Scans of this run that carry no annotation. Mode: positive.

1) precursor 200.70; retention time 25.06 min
strong (>30%): 57.9340 79.0199 100.0736 101.0765 119.9149 120.9228 135.9467 137.9405 163.9530 197.0643 198.0586
medium (5-30%): 56.0492 59.9291 70.0650 72.9365 105.8995 114.0888 116.9060 121.9100 122.9187 134.9170 165.9463

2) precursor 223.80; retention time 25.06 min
strong (>30%): 103.0047 127.9675 142.9888 146.9947 196.0623 203.1408 219.1725
medium (5-30%): 61.0102 62.0176 79.0203 100.0745 104.0064 105.0025 119.0831 121.0985 126.9577 128.9429 130.9601 133.0983 204.1447 205.9546 220.1770

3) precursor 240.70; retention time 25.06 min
strong (>30%): 58.0650 148.9614 163.9842 196.0615 218.0307 226.2137
medium (5-30%): 72.0804 81.0694 85.9714 123.1154 149.9606 150.9590 155.1415 164.9855 165.9812 168.9153 174.0054 227.2155
weak (<5%): 84.9583 100.0743 153.8910 166.9175

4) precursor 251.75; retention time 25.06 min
strong (>30%): 119.9162 134.9458 153.8914 155.8905 168.9153 170.9147 172.9112 174.0051 196.0618 218.0309 234.0079
medium (5-30%): 90.9025 100.0750 114.0899 120.9234 121.9116 136.9347 157.8870 169.9143 174.9089 219.0317 220.0281

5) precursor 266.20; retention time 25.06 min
strong (>30%): 219.1726
medium (5-30%): 101.9487 133.9469 196.0615 203.1412 220.1751 249.9783
weak (<5%): 118.9231 251.9799

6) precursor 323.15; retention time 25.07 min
strong (>30%): 163.9841 196.0622 218.0314 234.0077 251.9802
medium (5-30%): 100.0744 101.9482 114.0900 148.9611 152.9432 154.9405 164.9844 165.9810 170.9143 172.9111 179.9623 197.0628 226.2138 241.9964 249.9783 253.9762 296.0436

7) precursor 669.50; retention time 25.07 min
strong (>30%): 196.0625 234.0150 413.0860
medium (5-30%): 197.0652 218.0388 249.9801 251.9800 296.0428 391.1157 402.0985 414.0872 415.0819 429.0632 445.0332 447.0318 449.0301 608.1368 624.1136
weak (<5%): 481.3940

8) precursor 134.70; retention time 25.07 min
strong (>30%): 50.9723 58.9878 62.9899 74.9776 82.9911
medium (5-30%): 55.9335 57.9342 61.0102 62.0175 64.9850 72.9369 73.9740 75.9792 78.0128 81.9898 84.9588 85.9610 86.9552 101.9979 102.9705 104.9665 116.9078

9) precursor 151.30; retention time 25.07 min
strong (>30%): 57.9343 72.9366
medium (5-30%): 55.9335 59.9298 61.0094 61.9267 62.9905 70.9413 71.9283 74.9338 87.9054 100.9140 102.9283 116.9058 117.9145 119.9159 120.9231 130.9494 132.9390 135.0293 135.9232 137.9422

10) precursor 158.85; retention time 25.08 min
strong (>30%): 63.9971 79.0205
medium (5-30%): 56.9642 57.9334 58.0642 61.0104 62.0173 62.9895 100.0741 119.9179 120.9237
weak (<5%): 59.9295 135.9460

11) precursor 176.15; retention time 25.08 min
strong (>30%): 79.0205 101.0022 134.9540
medium (5-30%): 55.9345 56.9421 57.9340 58.9865 61.0096 70.0646 72.9359 100.9133 101.9198 101.9986 102.9279 118.9238 120.9209 121.9105 132.9401 135.9461
weak (<5%): 59.9293 63.9984 119.9151

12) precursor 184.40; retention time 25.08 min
strong (>30%): 174.0058
medium (5-30%): 56.0492 79.0201 84.9586 100.0751 100.9888 102.9130 102.9685 103.9398 108.0288 119.0006 130.9513 145.9724 175.0073 179.0010 181.9512
weak (<5%): 70.0638 176.0017

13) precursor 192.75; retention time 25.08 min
strong (>30%): 100.0750
medium (5-30%): 56.0496 61.0100 70.0649 72.9365 79.0202 87.0677 100.9133 108.0095 114.0904 118.9235 119.9181 152.0355 174.0044 175.0057 176.0023 189.9823
weak (<5%): 86.0594 146.9408

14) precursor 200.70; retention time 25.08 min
strong (>30%): 57.9340 79.0203 100.0741 101.0770 119.9156 120.9223 135.9469 137.9417 163.9522 197.0650 198.0560
medium (5-30%): 56.0493 59.9296 61.0100 70.0655 72.9360 97.9663 114.0871 115.0962 122.9176 134.9183 165.9502

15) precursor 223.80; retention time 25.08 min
strong (>30%): 103.0043 142.9889 146.9930 203.1396 219.1721
medium (5-30%): 62.0182 79.0200 100.0748 104.0052 105.0006 105.0678 119.0830 121.0992 127.9656 128.9437 130.9578 133.0999 145.0980 196.0589 204.1419 205.9553 220.1744

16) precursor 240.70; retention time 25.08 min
strong (>30%): 72.0806 148.9611 163.9839 218.0300 226.2140
medium (5-30%): 57.0695 58.0648 71.0846 81.0691 85.9713 95.0849 123.1147 149.9616 150.9582 155.1413 164.9846 165.9816 168.9144 172.1667 174.0042 196.0612 227.2171

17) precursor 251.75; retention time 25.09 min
strong (>30%): 134.9453 153.8913 155.8896 168.9149 170.9139 172.9110 174.0054 196.0617 218.0311 234.0081
medium (5-30%): 90.9018 100.0746 114.0912 119.9158 120.9223 121.9113 136.9333 157.8873 174.9070 189.9798 219.0314 220.0268

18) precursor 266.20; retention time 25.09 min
strong (>30%): 219.1720
medium (5-30%): 196.0616 203.1409 220.1750
weak (<5%): 101.9492

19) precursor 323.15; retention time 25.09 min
strong (>30%): 163.9837 196.0616 218.0297 234.0080 249.9797 251.9791
medium (5-30%): 100.0750 101.9483 114.0897 148.9603 152.9426 154.9399 165.9817 170.9146 172.9114 179.9616 197.0636 219.0309 226.2143 241.9968 253.9757 296.0423

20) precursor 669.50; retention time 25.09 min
strong (>30%): 196.0624 234.0152 413.0845
medium (5-30%): 197.0646 218.0385 243.2402 249.9792 251.9802 296.0427 391.1140 402.0976 414.0869 415.0821 429.0621 445.0323 447.0321 449.0302 608.1369 624.1129
weak (<5%): 430.0640 481.3922 610.1346

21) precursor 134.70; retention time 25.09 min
strong (>30%): 50.9723 58.9877 62.9898 72.9368 74.9772 82.9913
medium (5-30%): 55.9337 57.9336 61.0102 62.0181 64.9846 73.9745 75.9797 78.0133 81.9894 84.9583 85.9614 86.9558 101.9967 102.9681 103.9953 116.9063

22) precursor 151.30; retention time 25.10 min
strong (>30%): 57.9341 72.9365
medium (5-30%): 55.9339 59.9298 61.0099 61.9272 62.0176 62.9901 71.9280 74.9338 87.9056 100.9124 102.9296 116.9070 117.9146 120.9211 130.9540 132.9378 135.0299 137.9402
weak (<5%): 88.9122 102.9677

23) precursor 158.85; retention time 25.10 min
strong (>30%): 63.9972 79.0207
medium (5-30%): 56.9646 57.9343 58.0645 61.0097 62.0180 62.9885 119.9163 120.9228 135.9473
weak (<5%): 100.0739

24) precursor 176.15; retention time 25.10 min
strong (>30%): 79.0201 101.0018 134.9553
medium (5-30%): 55.9330 56.9418 57.9346 58.9873 61.0088 70.0650 72.9367 100.9139 101.9199 101.9955 102.9285 119.9165 120.9241 121.9104 132.9367 135.9471
weak (<5%): 101.9467

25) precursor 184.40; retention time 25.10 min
strong (>30%): 174.0045
medium (5-30%): 56.0495 79.0201 84.9579 100.0760 100.9888 102.9138 102.9686 103.9408 108.0274 118.9995 130.9504 175.0054 179.0016 181.9532
weak (<5%): 61.0105 70.0640 91.0541 144.9642 145.9725 176.0022

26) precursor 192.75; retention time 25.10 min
strong (>30%): 100.0749
medium (5-30%): 56.0495 61.0094 70.0648 72.9364 79.0206 87.0668 100.9135 108.0094 114.0900 118.9224 119.9176 152.0342 174.0044 175.0058 176.0010 189.9811
weak (<5%): 56.9639 57.0572 84.0796 86.0594

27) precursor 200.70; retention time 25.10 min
strong (>30%): 57.9341 72.9364 79.0204 100.0745 101.0780 119.9173 120.9230 135.9474 137.9407 163.9520 197.0661 198.0613
medium (5-30%): 56.0488 59.9297 61.0106 70.0650 105.9021 114.0886 121.9112 122.9177 134.9188 165.9462

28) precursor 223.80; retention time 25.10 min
strong (>30%): 103.0048 142.9895 146.9939 203.1394 219.1706
medium (5-30%): 61.0096 79.0202 100.0740 104.0060 105.0017 105.0681 119.0836 121.0991 127.9663 128.9445 130.9588 133.0989 161.1311 196.0611 204.1431 205.9597 220.1754

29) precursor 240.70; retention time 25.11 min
strong (>30%): 72.0804 148.9612 163.9841 226.2140
medium (5-30%): 57.0699 58.0648 71.0848 81.0689 85.9714 95.0845 149.9622 150.9578 155.1415 164.9854 165.9813 168.9146 172.1678 174.0053 196.0615 218.0311 227.2177
weak (<5%): 123.1150

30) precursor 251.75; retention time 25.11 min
strong (>30%): 134.9429 153.8916 155.8896 168.9149 170.9142 172.9109 174.0045 196.0614 218.0303 234.0076
medium (5-30%): 90.9023 100.0748 114.0896 119.9157 120.9235 121.9112 136.9343 157.8862 174.9079 189.9819 219.0320 220.0276

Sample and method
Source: Brachypodium distachyon
Instrument: TripleTOF 6600
Preparation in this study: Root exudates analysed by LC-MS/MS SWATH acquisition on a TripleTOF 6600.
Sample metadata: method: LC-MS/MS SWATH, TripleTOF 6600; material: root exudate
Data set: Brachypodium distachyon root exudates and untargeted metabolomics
